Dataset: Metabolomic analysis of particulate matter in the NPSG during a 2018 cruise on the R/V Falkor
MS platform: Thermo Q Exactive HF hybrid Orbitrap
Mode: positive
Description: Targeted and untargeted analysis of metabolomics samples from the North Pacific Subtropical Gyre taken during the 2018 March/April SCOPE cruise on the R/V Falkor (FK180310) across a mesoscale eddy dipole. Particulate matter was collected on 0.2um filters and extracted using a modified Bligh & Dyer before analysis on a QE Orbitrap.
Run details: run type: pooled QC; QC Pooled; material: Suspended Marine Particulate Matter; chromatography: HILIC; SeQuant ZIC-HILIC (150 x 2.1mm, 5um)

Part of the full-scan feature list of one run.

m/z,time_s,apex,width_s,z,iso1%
94.546,600,3.6e5,17,-,-
333.129,602,5.0e5,12,1,16
109.102,602,3.3e5,630,-,-
88.076,604,2.7e5,222,-,-
169.086,605,6.8e5,636,-,-
372.191,605,3.6e5,13,-,-
153.091,605,2.8e5,588,-,-
113.060,606,2.5e5,231,-,-
90.056,606,3.9e5,16,-,-
336.202,606,2.9e5,214,-,-
334.186,607,2.7e5,307,-,-
104.071,612,9.2e5,60,-,-
355.935,612,5.1e5,116,-,-
121.102,615,3.5e5,500,-,-
94.546,618,3.1e5,14,-,-
94.546,629,3.2e5,26,-,-
62.061,635,6.4e6,213,-,-
231.983,637,2.5e5,210,-,-
353.056,638,3.3e5,30,-,-
148.061,641,1.4e6,15,1,6
312.041,641,7.8e5,101,-,-
84.045,642,2.5e5,16,-,-
130.050,644,3.3e5,16,-,-
165.071,646,5.8e5,216,-,-
94.546,655,3.3e5,16,-,-
94.546,660,3.1e5,62,-,-
197.009,677,1.2e6,212,-,-
166.046,702,9.3e5,213,-,-
309.041,703,4.4e5,142,-,-
367.094,707,1.6e6,124,-,-
60.065,708,3.5e5,183,-,-
94.547,708,2.7e5,56,-,-
94.546,722,2.9e5,11,-,-
151.035,730,5.3e5,213,1,13
139.018,731,4.7e6,214,-,-
180.045,731,9.8e5,215,-,-
94.546,731,2.9e5,12,-,-
182.078,732,3.2e5,214,-,-
94.546,742,2.9e5,22,-,-
94.546,751,2.9e5,14,-,-
155.982,752,4.5e5,212,-,-
94.546,768,2.7e5,23,-,-
94.546,772,2.5e5,25,-,-
97.992,774,2.4e6,215,-,-
100.025,776,7.1e5,214,-,-
284.004,783,3.7e5,57,-,-
224.979,783,3.5e5,7,-,-
245.025,787,1.4e6,46,-,-
203.998,789,5.9e5,47,-,-
262.034,789,4.1e5,41,1,14
94.546,789,3.7e5,7,-,-
223.977,791,3.2e5,55,-,-
282.279,791,2.6e5,520,-,-
351.933,791,3.1e5,28,-,-
367.959,792,4.9e5,22,1,16
133.028,793,1.5e7,23,-,-
248.022,793,8.5e6,20,-,-
391.959,793,5.5e6,25,1,18
478.010,793,2.8e6,17,1,5
260.001,793,1.9e6,46,-,-
246.021,793,1.7e6,45,-,-
250.018,793,8.0e5,20,-,-
135.024,793,7.0e5,23,-,-
365.011,793,4.8e5,19,-,-
407.936,793,4.8e5,24,-,-
293.991,793,4.0e5,26,-,-
236.985,793,2.6e5,42,-,-
824.989,793,2.6e5,14,-,-
469.918,793,2.6e5,21,-,-
422.898,793,2.5e5,38,-,-
465.926,794,7.2e6,22,1,17
276.965,794,4.3e6,34,1,14
363.016,794,3.7e6,17,-,-
94.046,794,3.1e6,898,-,-
317.991,794,2.8e6,27,1,15
580.920,794,2.6e6,20,1,18
350.932,794,2.2e6,26,-,-
695.914,794,2.1e6,19,1,21
230.995,794,1.8e6,19,-,-
707.998,794,1.6e6,16,1,13
292.942,794,1.4e6,30,-,-
218.975,794,9.8e5,47,-,-
294.975,794,9.0e5,25,1,15
481.904,794,8.9e5,22,-,-
810.908,794,8.7e5,19,1,20
368.943,794,6.2e5,23,1,15
352.928,794,5.6e5,26,-,-
94.546,794,3.8e5,15,-,-
711.892,794,3.2e5,18,-,-
575.978,794,2.8e5,15,-,-
593.004,795,2.6e6,17,1,8
366.910,795,1.1e6,25,-,-
494.869,795,6.9e5,27,1,33
448.900,795,3.0e5,25,1,24
223.005,795,3.0e5,45,-,-
393.955,796,1.4e6,25,1,12
265.004,796,1.2e6,52,-,-
333.969,796,8.7e5,27,-,-
822.992,796,7.3e5,14,-,-
420.902,796,5.6e5,41,1,33
